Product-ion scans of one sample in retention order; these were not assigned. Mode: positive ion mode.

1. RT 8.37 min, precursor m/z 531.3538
tall [over 50%]: [217.159, 219.172]
medium [15 to 50%]: [135.079, 149.093, 161.094, 167.107, 177.126, 220.178, 235.169, 277.182, 295.192, 311.147, 329.152]
short [up to 15%]: [95.084, 133.100, 177.055, 218.157, 330.160]

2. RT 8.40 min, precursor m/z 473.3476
tall [over 50%]: [219.175]
medium [15 to 50%]: [220.178]
short [up to 15%]: [71.049, 97.066, 123.120, 125.096, 147.117, 161.131, 201.164]

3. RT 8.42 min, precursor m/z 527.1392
tall [over 50%]: [177.056]
medium [15 to 50%]: [333.093]
short [up to 15%]: [145.030, 146.031, 149.094, 167.112, 178.061, 195.077, 311.146, 334.102]

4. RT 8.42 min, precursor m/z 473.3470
tall [over 50%]: [219.174]
short [up to 15%]: [71.050, 97.064, 123.115, 125.095, 147.120, 161.134, 201.164, 220.179]

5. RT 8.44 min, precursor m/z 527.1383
tall [over 50%]: [177.055]
medium [15 to 50%]: [178.059]
short [up to 15%]: [217.156, 263.211, 333.101, 334.093]

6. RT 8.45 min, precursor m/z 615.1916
tall [over 50%]: [149.095, 167.107, 287.056]
medium [15 to 50%]: [81.069, 293.138, 311.146, 329.160]
short [up to 15%]: [93.068, 121.104, 131.087, 139.112, 150.100, 168.108, 237.077, 288.059, 294.139, 312.156, 330.156]

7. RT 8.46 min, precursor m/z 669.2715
tall [over 50%]: [137.060, 149.095, 175.076]
medium [15 to 50%]: [81.070, 163.077, 167.105, 293.141, 311.133, 323.127]
short [up to 15%]: [121.103, 150.099, 161.059, 176.078, 291.100, 324.131, 325.135, 329.158, 341.142]

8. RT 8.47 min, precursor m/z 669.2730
tall [over 50%]: [137.059, 149.096, 175.075, 323.126]
medium [15 to 50%]: [150.100, 163.075, 167.105, 291.102, 293.138, 311.139, 324.132, 329.157]
short [up to 15%]: [81.071, 121.101, 161.056, 176.078, 199.072, 325.141]

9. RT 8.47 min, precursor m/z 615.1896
tall [over 50%]: [149.095, 167.106, 287.055]
medium [15 to 50%]: [81.071, 288.057, 311.147, 329.159]
short [up to 15%]: [93.070, 111.053, 121.100, 127.040, 139.111, 150.102, 168.107, 293.141, 312.140]

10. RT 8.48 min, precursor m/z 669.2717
tall [over 50%]: [137.059, 149.095, 175.075, 323.127]
medium [15 to 50%]: [81.069, 163.076, 167.104, 311.139, 324.130, 325.142]
short [up to 15%]: [121.102, 150.099, 176.080, 199.075, 291.102, 293.138, 312.139, 329.163]

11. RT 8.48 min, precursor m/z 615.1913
tall [over 50%]: [149.096, 287.056]
medium [15 to 50%]: [81.069, 167.106, 288.053, 293.140, 311.151, 329.158]
short [up to 15%]: [82.072, 121.100, 150.104, 168.108, 237.079, 294.140, 312.149, 330.168]

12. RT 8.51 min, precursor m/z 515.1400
tall [over 50%]: [177.054]
medium [15 to 50%]: [147.044]
short [up to 15%]: [145.029, 148.047, 178.059]

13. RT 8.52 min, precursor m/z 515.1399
tall [over 50%]: [177.054]
medium [15 to 50%]: [147.043]
short [up to 15%]: [145.028, 148.047, 178.059]

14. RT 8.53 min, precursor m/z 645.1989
tall [over 50%]: [149.095, 167.106, 317.064]
medium [15 to 50%]: [81.068, 311.152, 318.065, 329.159]
short [up to 15%]: [97.022, 121.101, 139.132, 145.044, 150.103, 168.106, 237.075, 293.144, 312.161, 319.066, 330.158]

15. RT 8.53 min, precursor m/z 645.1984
tall [over 50%]: [149.097, 167.107, 317.064]
medium [15 to 50%]: [81.069, 293.137, 311.148, 318.076, 329.161]
short [up to 15%]: [93.069, 121.101, 139.111, 150.099, 168.108, 294.145, 312.149, 317.204, 330.161]

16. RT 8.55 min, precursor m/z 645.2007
tall [over 50%]: [149.097, 167.106, 317.065]
medium [15 to 50%]: [81.069, 293.138, 311.147, 318.070, 329.157]
short [up to 15%]: [121.102, 139.113, 150.099, 168.109, 294.142, 312.148, 330.162]

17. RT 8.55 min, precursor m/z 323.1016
tall [over 50%]: [177.054]
medium [15 to 50%]: [145.028]
short [up to 15%]: [69.049, 117.038, 137.061, 149.092, 175.077, 178.059, 179.063, 231.085, 269.067, 291.079]

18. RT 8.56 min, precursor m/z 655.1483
tall [over 50%]: [177.054]
medium [15 to 50%]: [339.102]
short [up to 15%]: [109.112, 145.032, 178.058, 195.064, 317.066, 318.085, 321.096, 340.111]

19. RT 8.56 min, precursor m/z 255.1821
tall [over 50%]: [85.064, 159.118]
medium [15 to 50%]: [105.073, 107.085, 119.085, 133.103, 135.117, 161.133, 175.146, 201.164, 219.172]
short [up to 15%]: [93.068, 95.084, 121.101, 125.097, 145.101, 160.123, 177.162]

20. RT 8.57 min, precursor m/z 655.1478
tall [over 50%]: [177.054]
medium [15 to 50%]: [317.066]
short [up to 15%]: [145.028, 178.056, 318.062, 321.101, 339.107]

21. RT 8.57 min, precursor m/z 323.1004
tall [over 50%]: [177.055]
medium [15 to 50%]: [145.028]
short [up to 15%]: [70.993, 117.038, 175.080, 178.060, 179.064, 233.090]

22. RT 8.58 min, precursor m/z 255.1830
tall [over 50%]: [85.064, 159.116]
medium [15 to 50%]: [93.070, 95.085, 105.070, 119.087, 135.120, 160.120, 161.133, 175.147, 177.162, 201.164, 219.175]
short [up to 15%]: [107.086, 121.101, 125.094, 133.103, 145.100]

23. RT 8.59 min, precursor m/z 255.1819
tall [over 50%]: [85.064, 159.117]
medium [15 to 50%]: [93.070, 95.086, 105.070, 119.085, 125.096, 135.117, 161.133, 175.149, 177.162, 201.165, 219.174]
short [up to 15%]: [107.085, 133.102, 145.099, 149.130, 160.122]

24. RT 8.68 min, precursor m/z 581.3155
tall [over 50%]: [149.095, 311.147]
medium [15 to 50%]: [167.105, 217.158, 235.170, 253.179, 312.153]
short [up to 15%]: [81.068, 93.069, 121.101, 135.113, 150.102, 218.168, 219.175, 236.173, 254.191, 293.136, 329.157]

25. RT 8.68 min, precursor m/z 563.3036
tall [over 50%]: [149.096]
medium [15 to 50%]: [167.104, 217.157, 235.169, 311.153]
short [up to 15%]: [93.069, 105.075, 135.083, 150.100, 177.053, 177.120, 191.142, 205.153, 219.172, 253.184, 254.229, 293.140, 312.147]

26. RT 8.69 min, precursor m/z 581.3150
tall [over 50%]: [149.096, 311.149]
medium [15 to 50%]: [167.106, 235.169, 253.179]
short [up to 15%]: [81.070, 93.070, 121.102, 135.081, 135.117, 150.100, 217.159, 219.172, 236.172, 293.137, 312.151, 313.153, 329.157]

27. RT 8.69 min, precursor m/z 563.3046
tall [over 50%]: [149.097]
medium [15 to 50%]: [167.105, 235.170, 311.150]
short [up to 15%]: [79.054, 93.070, 121.099, 150.098, 177.054, 217.164, 218.163, 219.178, 236.169, 253.175, 293.130, 295.186, 312.144, 325.123]

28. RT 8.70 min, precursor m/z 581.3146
tall [over 50%]: [149.096, 311.148]
medium [15 to 50%]: [167.106, 217.158, 235.168, 253.180]
short [up to 15%]: [81.071, 93.071, 135.078, 150.099, 161.099, 191.141, 219.171, 236.176, 293.136, 312.151, 329.160, 527.296]

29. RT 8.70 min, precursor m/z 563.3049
tall [over 50%]: [149.096]
medium [15 to 50%]: [167.109, 217.159, 235.168, 253.177, 311.151]
short [up to 15%]: [93.072, 121.099, 135.078, 150.102, 161.101, 177.051, 191.141, 219.168, 283.166, 293.144, 312.149, 343.194]

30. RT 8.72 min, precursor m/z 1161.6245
tall [over 50%]: [563.317, 581.327]
medium [15 to 50%]: [545.307, 564.322, 582.331]
short [up to 15%]: [220.182, 253.183, 311.150, 329.166, 347.163, 546.375, 547.335, 565.327, 583.342]

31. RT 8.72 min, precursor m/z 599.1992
tall [over 50%]: [149.097, 313.072, 581.201]
medium [15 to 50%]: [563.190, 582.208]
short [up to 15%]: [93.080, 121.103, 167.119, 295.056, 314.073, 337.069, 415.094, 545.195, 545.260, 564.182, 582.284, 583.204, 599.202]

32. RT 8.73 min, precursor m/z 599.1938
tall [over 50%]: [149.094, 581.203]
medium [15 to 50%]: [313.068, 563.194, 582.208]
short [up to 15%]: [81.071, 121.101, 150.100, 295.063, 314.076, 337.071, 361.073, 415.090, 433.122, 545.188, 564.187, 565.199, 583.184]

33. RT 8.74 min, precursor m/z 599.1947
tall [over 50%]: [149.096, 313.069, 581.201]
medium [15 to 50%]: [314.073, 563.194, 582.201]
short [up to 15%]: [81.070, 93.068, 121.099, 150.098, 295.059, 337.070, 361.062, 415.100, 416.100, 433.108, 564.199, 583.215]

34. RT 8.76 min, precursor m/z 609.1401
tall [over 50%]: [177.054]
medium [15 to 50%]: [313.072]
short [up to 15%]: [145.034, 175.115, 178.061, 271.052, 295.052, 314.076, 591.125]

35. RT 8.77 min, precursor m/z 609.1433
tall [over 50%]: [177.054]
medium [15 to 50%]: [313.079]
short [up to 15%]: [145.025, 175.111, 177.128, 178.056, 217.152, 251.158, 271.052, 314.076, 415.115, 433.118, 573.176, 592.147]

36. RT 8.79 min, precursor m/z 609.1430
tall [over 50%]: [177.054]
medium [15 to 50%]: [313.071]
short [up to 15%]: [147.041, 175.096, 176.121, 178.057, 179.057, 237.261, 251.161, 271.062, 293.188, 314.078, 337.072, 379.123, 416.120, 543.721, 591.158, 592.157]

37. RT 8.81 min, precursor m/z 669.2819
tall [over 50%]: [137.059, 149.096, 175.074, 323.127]
medium [15 to 50%]: [81.070, 163.074, 167.106, 311.145, 325.137, 329.162]
short [up to 15%]: [93.070, 121.102, 150.098, 176.081, 291.106, 293.136, 312.145, 324.126]

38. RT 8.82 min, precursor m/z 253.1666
tall [over 50%]: [99.044]
medium [15 to 50%]: [71.049, 119.086]
short [up to 15%]: [69.069, 81.072, 85.066, 91.053, 93.071, 95.086, 100.047, 105.070, 107.083, 109.065, 111.084, 121.103, 147.117, 149.142, 159.118]

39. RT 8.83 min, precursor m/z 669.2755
tall [over 50%]: [137.060, 149.096, 175.075, 323.125]
medium [15 to 50%]: [150.097, 163.075, 167.107, 293.130, 311.142, 325.142, 329.161]
short [up to 15%]: [81.068, 121.100, 176.077, 199.073, 291.109, 312.145, 324.131]

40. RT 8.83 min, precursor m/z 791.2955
tall [over 50%]: [163.039]
medium [15 to 50%]: [149.099, 167.108, 473.179, 491.197]
short [up to 15%]: [81.070, 164.043, 168.106, 275.129, 293.135, 294.133, 309.092, 311.147, 474.178, 492.197, 493.198, 619.254, 627.223]

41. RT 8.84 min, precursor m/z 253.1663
tall [over 50%]: [99.043]
medium [15 to 50%]: [71.049, 119.085]
short [up to 15%]: [81.069, 91.053, 93.070, 95.048, 95.085, 100.047, 105.068, 107.084, 109.099, 121.103, 135.118, 149.098, 159.117, 173.125, 175.109]

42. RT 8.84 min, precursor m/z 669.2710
tall [over 50%]: [137.059, 149.097, 175.075, 323.127]
medium [15 to 50%]: [81.069, 163.077, 167.107, 293.138, 311.141, 325.139, 329.159]
short [up to 15%]: [121.098, 147.079, 150.099, 176.076, 291.099, 292.105, 324.133]

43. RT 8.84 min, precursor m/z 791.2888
tall [over 50%]: [163.038]
medium [15 to 50%]: [149.097, 167.104, 473.181, 491.188]
short [up to 15%]: [81.073, 164.043, 168.107, 275.127, 293.133, 309.089, 311.148, 473.294, 474.183, 491.285, 492.185, 619.242, 620.249]

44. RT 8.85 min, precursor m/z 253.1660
tall [over 50%]: [99.044]
medium [15 to 50%]: [71.049, 119.087]
short [up to 15%]: [81.070, 91.052, 93.071, 95.050, 95.084, 100.049, 105.071, 107.084, 121.101, 131.082, 147.116, 159.118, 175.111, 175.146]

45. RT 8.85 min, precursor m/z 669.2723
tall [over 50%]: [137.059, 149.096, 175.074, 323.124]
medium [15 to 50%]: [81.069, 150.099, 163.075, 167.107, 176.078, 293.140, 311.146, 325.144, 329.156]
short [up to 15%]: [161.055, 199.076, 291.104, 312.147, 324.130]

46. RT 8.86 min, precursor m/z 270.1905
tall [over 50%]: [99.044]
medium [15 to 50%]: [71.049]
short [up to 15%]: [81.073, 85.066, 91.053, 95.048, 95.087, 107.092, 109.065, 119.089, 121.099, 135.115, 157.112, 159.117, 165.122, 175.145, 177.123, 199.145]

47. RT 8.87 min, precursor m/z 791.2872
tall [over 50%]: [163.038]
medium [15 to 50%]: [149.096, 167.106, 473.179, 491.191]
short [up to 15%]: [164.045, 168.108, 181.048, 255.085, 293.135, 309.094, 309.146, 311.150, 457.205, 474.190, 492.194, 619.216, 620.279]

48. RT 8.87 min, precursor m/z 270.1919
tall [over 50%]: [99.044]
medium [15 to 50%]: [119.085, 159.117]
short [up to 15%]: [71.048, 81.070, 91.053, 95.051, 107.082, 121.099, 123.080, 147.117, 157.104, 160.118, 161.129, 165.141, 175.113, 177.125, 217.157]

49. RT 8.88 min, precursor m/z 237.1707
tall [over 50%]: [69.032, 93.070, 109.101, 135.081, 135.117]
medium [15 to 50%]: [81.070, 95.085, 107.087, 111.079, 119.086, 121.100, 123.117, 133.099, 145.102, 159.115, 161.136, 163.109]
short [up to 15%]: [109.064]

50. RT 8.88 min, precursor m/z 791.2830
tall [over 50%]: [163.039]
medium [15 to 50%]: [149.098, 167.106, 293.140, 473.181, 491.193]
short [up to 15%]: [81.066, 164.047, 168.112, 275.128, 309.098, 311.150, 313.169, 474.192, 492.193, 627.233, 628.262, 638.281]

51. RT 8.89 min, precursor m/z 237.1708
tall [over 50%]: [69.033, 93.070, 109.101, 135.116]
medium [15 to 50%]: [81.070, 95.085, 107.085, 109.066, 111.082, 121.100, 123.116, 135.081]
short [up to 15%]: [91.054, 105.071, 136.121, 145.103, 159.118, 163.111]

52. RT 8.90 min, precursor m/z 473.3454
tall [over 50%]: [237.185]
short [up to 15%]: [135.116, 219.179, 238.190]

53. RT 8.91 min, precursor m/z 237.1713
tall [over 50%]: [69.033, 93.070, 109.101, 135.116]
medium [15 to 50%]: [81.069, 95.084, 107.086, 111.080, 121.100, 123.117, 135.080]
short [up to 15%]: [67.055, 105.070, 109.064, 119.087, 136.120, 159.118, 163.111]

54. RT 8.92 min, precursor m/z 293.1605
tall [over 50%]: [83.050, 119.087, 133.101, 135.080, 161.095]
medium [15 to 50%]: [95.084, 107.086, 109.064, 121.101, 145.101, 147.081, 173.097, 173.131, 175.112, 175.146, 187.147, 215.146, 217.156]

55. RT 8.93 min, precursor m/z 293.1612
tall [over 50%]: [107.085, 119.086, 133.101, 161.095, 187.146, 215.144]
medium [15 to 50%]: [81.069, 83.048, 95.086, 109.065, 135.079, 145.102, 157.101, 173.096, 173.130, 175.113, 217.160, 233.150]

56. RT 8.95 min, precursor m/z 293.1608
tall [over 50%]: [109.065, 133.102, 145.101, 173.097, 173.129, 175.112, 215.143]
medium [15 to 50%]: [81.069, 107.086, 119.085, 121.101, 135.080, 139.075, 147.116, 157.101, 161.095, 187.147, 233.157]

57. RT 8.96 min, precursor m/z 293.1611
tall [over 50%]: [107.085, 109.065, 145.099, 173.096, 173.129, 175.111, 187.148, 215.142]
medium [15 to 50%]: [81.069, 119.085, 121.102, 133.102, 135.082, 139.075, 147.116, 157.102, 161.097, 233.153]

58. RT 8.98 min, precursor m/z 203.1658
tall [over 50%]: [105.070, 119.085]
medium [15 to 50%]: [79.053, 81.069, 91.055, 95.086, 107.084, 109.099, 133.101, 147.116, 160.123]
short [up to 15%]: [77.040, 93.067, 117.067, 121.100, 123.111, 131.082, 145.102]

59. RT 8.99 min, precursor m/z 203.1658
tall [over 50%]: [105.069, 119.084]
medium [15 to 50%]: [81.069, 91.054, 95.084, 109.102, 133.103, 145.100, 147.118]
short [up to 15%]: [67.058, 69.068, 79.053, 93.070, 106.070, 107.084, 131.086, 159.117, 160.121]

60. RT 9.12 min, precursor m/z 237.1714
tall [over 50%]: [123.118, 149.096]
medium [15 to 50%]: [81.070, 93.070, 107.086, 111.079, 121.101, 161.130, 163.112, 204.150, 219.174]
short [up to 15%]: [95.086, 97.065, 105.070, 109.101, 119.085, 133.098, 135.116]

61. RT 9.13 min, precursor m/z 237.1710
tall [over 50%]: [123.117, 149.096, 219.175]
medium [15 to 50%]: [81.069, 93.070, 107.086, 109.100, 111.080, 121.101, 135.117, 161.132, 163.111, 204.150]
short [up to 15%]: [95.085, 97.063, 119.086, 135.079, 189.128]

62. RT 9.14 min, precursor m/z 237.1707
tall [over 50%]: [149.096]
medium [15 to 50%]: [81.070, 107.084, 109.100, 111.079, 123.118, 163.111, 189.127, 204.150, 219.173]
short [up to 15%]: [93.071, 95.084, 97.065, 121.099, 135.115, 145.100, 150.100, 161.134]

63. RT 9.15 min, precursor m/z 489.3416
tall [over 50%]: [219.173, 237.184]
medium [15 to 50%]: [175.109, 207.174, 217.156, 235.169, 238.189]
short [up to 15%]: [97.062, 125.096, 133.107, 149.095, 159.115, 189.167, 199.142, 201.167, 218.161, 220.177, 253.181]

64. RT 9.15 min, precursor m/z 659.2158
tall [over 50%]: [331.083]
medium [15 to 50%]: [149.096, 332.083, 641.223]
short [up to 15%]: [329.159, 331.207, 642.233]

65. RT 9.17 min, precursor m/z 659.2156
tall [over 50%]: [331.080]
medium [15 to 50%]: [332.082, 641.223]
short [up to 15%]: [149.096, 167.103, 311.145, 333.086, 642.228]

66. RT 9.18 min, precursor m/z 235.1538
tall [over 50%]: [93.070, 111.079, 123.117, 149.095, 219.176]
medium [15 to 50%]: [79.054, 81.069, 95.085, 105.069, 107.084, 119.086, 121.099, 135.116, 147.120, 161.132, 163.109, 189.131, 204.150]

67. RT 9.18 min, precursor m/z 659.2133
tall [over 50%]: [331.078]
medium [15 to 50%]: [332.083, 641.217]
short [up to 15%]: [149.095, 311.143, 329.155, 642.218, 643.214]

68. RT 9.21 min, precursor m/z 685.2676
tall [over 50%]: [149.095, 341.138]
medium [15 to 50%]: [137.061, 163.073, 167.107, 191.069, 217.089, 311.146, 323.127, 327.124, 339.123, 342.137, 357.130, 358.132]
short [up to 15%]: [312.156, 321.105, 324.133, 329.161]

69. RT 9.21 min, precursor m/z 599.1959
tall [over 50%]: [271.060, 313.070, 379.075]
medium [15 to 50%]: [149.097, 337.072, 380.081, 563.185, 581.189, 582.197]
short [up to 15%]: [272.073, 311.168, 312.146, 314.080, 361.104, 545.169, 564.194, 565.233, 581.304]

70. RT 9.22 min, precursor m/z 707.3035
tall [over 50%]: [149.095, 167.105, 311.147]
medium [15 to 50%]: [150.100, 177.054, 195.063, 293.135, 312.146, 329.160]
short [up to 15%]: [121.098, 168.107, 169.101, 178.056, 293.202, 311.261, 330.168, 343.154, 344.179]

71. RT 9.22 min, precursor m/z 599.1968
tall [over 50%]: [271.060, 313.070, 379.078]
medium [15 to 50%]: [149.099, 314.070, 337.071, 380.078, 545.174, 563.196, 581.192, 582.204]
short [up to 15%]: [272.063, 338.069, 361.063, 380.126, 397.091, 564.185, 599.203]

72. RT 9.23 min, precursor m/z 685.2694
tall [over 50%]: [137.061, 149.095, 341.141]
medium [15 to 50%]: [150.096, 163.073, 191.071, 217.086, 311.141, 321.110, 323.128, 339.125, 342.141, 357.134]
short [up to 15%]: [167.118, 205.083, 293.140, 312.143, 327.120]

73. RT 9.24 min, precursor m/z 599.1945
tall [over 50%]: [313.069, 379.081]
medium [15 to 50%]: [149.096, 271.062, 314.076, 337.070, 380.082, 563.194, 581.202]
short [up to 15%]: [81.069, 150.099, 167.102, 283.068, 397.108, 415.101, 545.176, 564.190, 582.201]

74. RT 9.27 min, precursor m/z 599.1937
tall [over 50%]: [313.069, 379.081]
medium [15 to 50%]: [149.095, 314.072, 337.071, 380.086, 563.197, 581.200]
short [up to 15%]: [81.070, 271.065, 315.077, 361.076, 415.112, 527.190, 545.182, 546.177, 564.203, 582.215]

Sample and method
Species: Eremophila scoparia
Instrument: micrOTOF-Q II
Run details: phylogenetic clade: h3; material: leaf extract; setting: eremean
Data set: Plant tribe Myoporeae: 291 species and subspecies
